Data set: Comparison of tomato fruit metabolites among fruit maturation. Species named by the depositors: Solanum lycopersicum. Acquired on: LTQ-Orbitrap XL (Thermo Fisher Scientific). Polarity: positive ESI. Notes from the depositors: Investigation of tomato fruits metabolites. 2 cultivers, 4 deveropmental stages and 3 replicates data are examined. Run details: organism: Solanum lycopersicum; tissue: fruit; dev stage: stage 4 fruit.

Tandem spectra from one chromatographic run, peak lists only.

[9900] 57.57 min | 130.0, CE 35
83.8,2585
129.9,9999

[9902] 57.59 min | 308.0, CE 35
201.9,1368
208.0,369
209.0,466
244.0,4399
244.9,699
265.8,4152
279.9,8647
290.2,665
307.9,9999

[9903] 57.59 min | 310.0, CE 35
201.8,375
203.9,835
208.0,243
243.9,1583
245.9,3103
246.9,461
267.9,3693
281.9,7836
292.1,1172
309.9,9999

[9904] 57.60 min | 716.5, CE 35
575.4,9999

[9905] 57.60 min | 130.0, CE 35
83.8,2702
101.9,82
129.8,9999

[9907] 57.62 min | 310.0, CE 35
201.9,466
203.9,828
209.0,319
243.9,1327
245.3,422
245.9,2754
247.1,359
267.8,3608
281.9,7904
292.1,1509
309.9,9999

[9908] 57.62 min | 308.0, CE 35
174.9,279
201.9,996
208.1,301
209.0,297
243.9,4079
245.0,511
265.9,3874
279.9,7616
290.1,828
307.9,9999

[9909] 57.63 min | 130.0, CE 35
83.8,2695
129.8,9999

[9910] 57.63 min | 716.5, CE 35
575.4,9999

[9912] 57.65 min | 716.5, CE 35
575.4,9999

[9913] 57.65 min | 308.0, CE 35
201.9,1330
207.9,281
209.0,372
243.9,4802
245.0,694
265.9,3601
279.9,8129
290.1,736
308.0,9999

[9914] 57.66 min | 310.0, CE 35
201.9,372
203.9,850
209.1,335
244.0,1456
245.2,265
245.9,2422
247.0,418
267.8,3149
281.9,7607
292.0,1402
309.9,9999

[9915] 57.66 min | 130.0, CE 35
83.8,2505
111.9,78
129.9,9999

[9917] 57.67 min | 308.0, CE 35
174.9,270
201.8,1059
208.1,413
209.0,409
243.9,3955
245.0,630
265.9,3444
279.9,7675
290.0,738
307.9,9999

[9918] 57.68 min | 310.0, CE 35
201.8,391
204.0,701
244.0,1373
246.0,3064
247.1,400
267.9,3181
281.9,7592
292.1,1510
309.8,9999

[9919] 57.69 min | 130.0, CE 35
83.8,2536
101.9,88
129.9,9999

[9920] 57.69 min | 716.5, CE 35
575.4,9999

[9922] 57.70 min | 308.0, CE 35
201.9,939
208.0,370
208.9,445
244.0,4328
245.0,553
265.9,3596
279.9,7846
289.9,746
307.9,9999

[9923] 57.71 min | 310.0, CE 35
201.8,301
203.9,796
208.0,296
244.0,1545
245.9,3347
247.0,266
267.9,3105
282.0,8119
291.9,1415
309.9,9999

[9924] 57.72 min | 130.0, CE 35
83.8,2553
129.8,9999

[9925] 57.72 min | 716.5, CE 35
575.4,9999

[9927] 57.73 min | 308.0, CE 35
201.8,1189
207.9,428
208.9,301
243.9,4658
245.0,594
265.9,3889
279.9,8793
290.0,869
308.0,9999

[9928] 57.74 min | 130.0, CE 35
83.8,2668
129.9,9999

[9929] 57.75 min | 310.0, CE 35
201.9,453
203.9,777
208.1,299
243.9,1344
245.9,3132
247.0,258
267.8,3515
281.9,8290
292.0,1202
310.0,9999

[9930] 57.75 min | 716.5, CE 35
575.4,9999

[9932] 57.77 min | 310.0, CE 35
201.9,322
203.8,722
208.9,262
243.9,1224
246.0,2732
247.0,267
267.9,3510
282.0,8241
291.9,1368
309.9,9999

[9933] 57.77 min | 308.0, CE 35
201.9,1226
208.0,369
208.9,428
243.9,4538
245.0,774
265.9,3454
279.9,7958
290.0,606
307.9,9999

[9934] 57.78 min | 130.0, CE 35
83.8,2607
101.9,87
129.9,9999

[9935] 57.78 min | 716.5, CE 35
575.4,9999

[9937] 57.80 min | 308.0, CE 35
174.8,263
201.9,1123
208.0,263
208.9,360
244.0,4870
245.1,719
265.9,3325
279.9,7875
281.0,255
290.0,850
307.9,9999

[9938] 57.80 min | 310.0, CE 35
201.8,399
203.9,811
244.0,1456
245.8,3435
247.0,469
267.8,3730
281.9,8432
291.9,1394
309.9,9999

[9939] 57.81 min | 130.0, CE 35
83.8,2688
102.0,87
129.8,9999

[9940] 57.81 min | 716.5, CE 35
575.4,9999

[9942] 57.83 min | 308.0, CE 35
201.9,1008
208.0,299
209.0,375
243.9,4936
245.0,772
265.8,3278
279.9,7817
290.0,704
307.9,9999

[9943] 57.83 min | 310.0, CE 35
201.9,519
203.9,854
243.9,2110
245.3,493
245.9,2832
247.0,463
267.8,3869
281.9,9721
291.9,1727
309.9,9999

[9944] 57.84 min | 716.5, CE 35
575.4,9999

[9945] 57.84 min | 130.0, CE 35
83.8,2641
129.8,9999

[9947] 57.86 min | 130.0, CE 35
83.8,2595
101.9,84
129.9,9999

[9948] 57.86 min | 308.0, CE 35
201.9,1178
208.0,329
208.9,382
243.9,4597
244.9,708
265.8,3881
279.9,8749
290.1,590
308.0,9999

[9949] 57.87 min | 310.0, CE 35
201.8,383
203.8,820
208.0,317
244.0,1582
245.9,3379
247.1,273
267.9,3571
281.9,8617
292.0,1539
309.9,9999

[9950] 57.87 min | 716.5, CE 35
575.3,9999

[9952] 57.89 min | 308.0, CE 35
174.8,322
202.0,1236
207.9,284
208.9,474
243.9,4711
245.0,707
265.8,3608
279.8,8251
280.9,303
290.0,547
307.9,9999

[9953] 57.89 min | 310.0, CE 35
201.9,342
203.9,610
209.0,262
243.9,1644
245.9,3169
247.0,390
267.8,3564
281.9,8490
292.0,1677
309.9,9999

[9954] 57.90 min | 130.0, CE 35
83.8,2612
129.8,9999

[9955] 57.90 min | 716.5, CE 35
575.3,9999

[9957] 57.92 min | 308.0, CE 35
174.8,244
201.9,1116
208.0,383
209.0,421
243.9,4853
245.1,630
265.8,3762
279.9,7690
290.1,711
307.9,9999

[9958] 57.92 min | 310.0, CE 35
201.9,453
203.9,880
209.0,276
243.9,1605
246.0,2566
247.0,450
268.0,3237
281.9,8442
292.0,1611
309.9,9999

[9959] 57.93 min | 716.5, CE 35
575.3,9999

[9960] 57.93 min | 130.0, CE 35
83.8,2617
129.8,9999

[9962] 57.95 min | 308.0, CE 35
175.0,236
202.0,1357
208.1,312
208.9,312
243.9,4545
245.0,572
265.8,3288
279.9,7699
290.1,700
307.9,9999

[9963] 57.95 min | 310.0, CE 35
201.9,322
203.8,938
208.1,300
244.0,1398
245.8,3266
247.0,430
267.9,4043
281.9,9013
292.0,1454
309.9,9999

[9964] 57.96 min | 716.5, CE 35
575.3,9999

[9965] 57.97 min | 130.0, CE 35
83.8,2605
101.9,92
129.9,9999

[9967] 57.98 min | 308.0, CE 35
174.9,261
201.9,951
208.0,289
209.1,339
244.0,4106
245.0,668
265.9,3759
279.9,7514
290.1,739
307.9,9999

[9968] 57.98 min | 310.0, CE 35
201.9,468
203.9,779
209.0,271
244.0,1689
245.9,2822
247.0,353
267.9,3869
281.9,8603
292.1,1595
309.9,9999

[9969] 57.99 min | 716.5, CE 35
575.3,9999

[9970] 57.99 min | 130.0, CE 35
83.8,2712
129.8,9999

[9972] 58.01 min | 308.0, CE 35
201.9,1249
209.0,433
244.0,4636
245.0,660
265.8,3769
279.9,8583
290.2,760
308.0,9999

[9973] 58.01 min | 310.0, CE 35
201.9,412
204.0,671
244.0,1391
245.9,2805
247.0,329
267.8,3464
281.9,8759
292.0,1525
309.9,9999

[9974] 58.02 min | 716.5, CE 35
575.4,9999

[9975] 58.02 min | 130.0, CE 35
83.8,2597
111.9,78
129.8,9999

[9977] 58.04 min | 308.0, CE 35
202.0,1307
208.0,420
208.9,404
244.0,4912
244.9,673
265.8,3527
279.9,8261
280.8,271
290.0,784
307.8,9999

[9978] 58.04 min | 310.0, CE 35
201.8,330
203.8,879
244.0,1760
245.3,416
245.9,3064
247.0,403
267.9,3942
281.9,9438
292.0,1858
309.9,9999

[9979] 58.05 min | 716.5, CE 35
575.4,9999

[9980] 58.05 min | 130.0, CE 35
83.8,2484
101.9,91
129.9,9999

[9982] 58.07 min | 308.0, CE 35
201.9,1296
208.0,367
208.9,388
243.9,4133
245.0,782
265.9,3681
279.9,8222
290.0,828
307.9,9999

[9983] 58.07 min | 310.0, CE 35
201.9,398
203.9,784
244.0,1509
245.3,475
246.0,2903
247.0,418
267.8,3847
281.9,8764
292.0,1656
309.9,9999

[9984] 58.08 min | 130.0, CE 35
83.8,2549
129.8,9999

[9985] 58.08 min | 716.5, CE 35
575.3,9999

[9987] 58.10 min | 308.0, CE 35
201.9,972
208.1,439
209.1,312
244.0,4245
245.0,624
265.8,3332
280.0,7953
290.1,610
307.9,9999

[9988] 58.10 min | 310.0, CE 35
201.9,511
203.8,840
208.0,297
243.9,1560
245.9,3530
247.0,365
267.8,3564
281.9,8974
291.9,1669
309.9,9999

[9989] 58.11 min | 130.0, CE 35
83.8,2688
102.0,83
129.9,9999

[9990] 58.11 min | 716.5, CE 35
575.4,9999

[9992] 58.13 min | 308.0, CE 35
201.8,1367
207.9,504
209.0,499
243.9,4804
244.9,698
265.9,3632
279.9,8500
290.1,653
307.9,9999

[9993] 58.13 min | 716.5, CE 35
575.4,9999

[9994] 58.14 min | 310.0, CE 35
201.9,505
203.9,736
208.0,252
243.9,1424
245.0,339
246.0,3213
247.1,285
267.9,3322
281.9,8017
292.1,1515
309.9,9999

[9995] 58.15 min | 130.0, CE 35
83.8,2636
129.8,9999

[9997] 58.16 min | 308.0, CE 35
201.8,1130
208.0,394
209.0,369
243.9,4731
245.0,542
265.9,3379
279.9,7821
290.0,820
307.9,9999

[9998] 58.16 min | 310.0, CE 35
202.0,323
204.0,724
209.0,267
243.9,1218
244.9,291
246.0,3034
247.0,326
267.8,3755
281.9,8705
292.1,1078
309.9,9999

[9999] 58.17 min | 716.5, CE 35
575.3,9999

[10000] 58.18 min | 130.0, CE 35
83.8,2680
129.8,9999

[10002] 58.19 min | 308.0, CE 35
174.9,267
201.9,1393
207.8,480
209.0,424
243.9,4421
244.9,536
265.8,3764
279.9,8754
289.9,682
307.9,9999

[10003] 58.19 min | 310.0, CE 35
201.9,348
203.9,698
243.9,1243
245.1,274
246.0,3003
267.8,3274
281.9,7939
292.0,1461
309.9,9999

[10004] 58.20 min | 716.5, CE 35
575.3,9999

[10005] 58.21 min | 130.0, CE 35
83.8,2575
129.8,9999

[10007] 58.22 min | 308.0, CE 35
174.9,243
201.9,1216
208.0,303
209.0,420
243.9,4541
245.0,522
265.8,3469
279.9,7797
290.0,837
307.9,9999

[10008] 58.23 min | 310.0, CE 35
201.9,319
203.9,816
209.1,267
244.0,1340
245.9,2927
247.1,268
267.8,3737
281.9,8158
292.0,1579
309.9,9999

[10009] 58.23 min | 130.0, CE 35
83.8,2544
111.9,77
129.8,9999

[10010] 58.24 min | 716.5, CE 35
575.4,9999

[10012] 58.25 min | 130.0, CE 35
83.8,2544
101.9,78
129.8,9999

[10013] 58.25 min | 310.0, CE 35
201.9,313
203.9,814
243.9,1445
245.9,3203
247.0,294
267.8,3789
281.9,8432
292.0,1434
309.9,9999
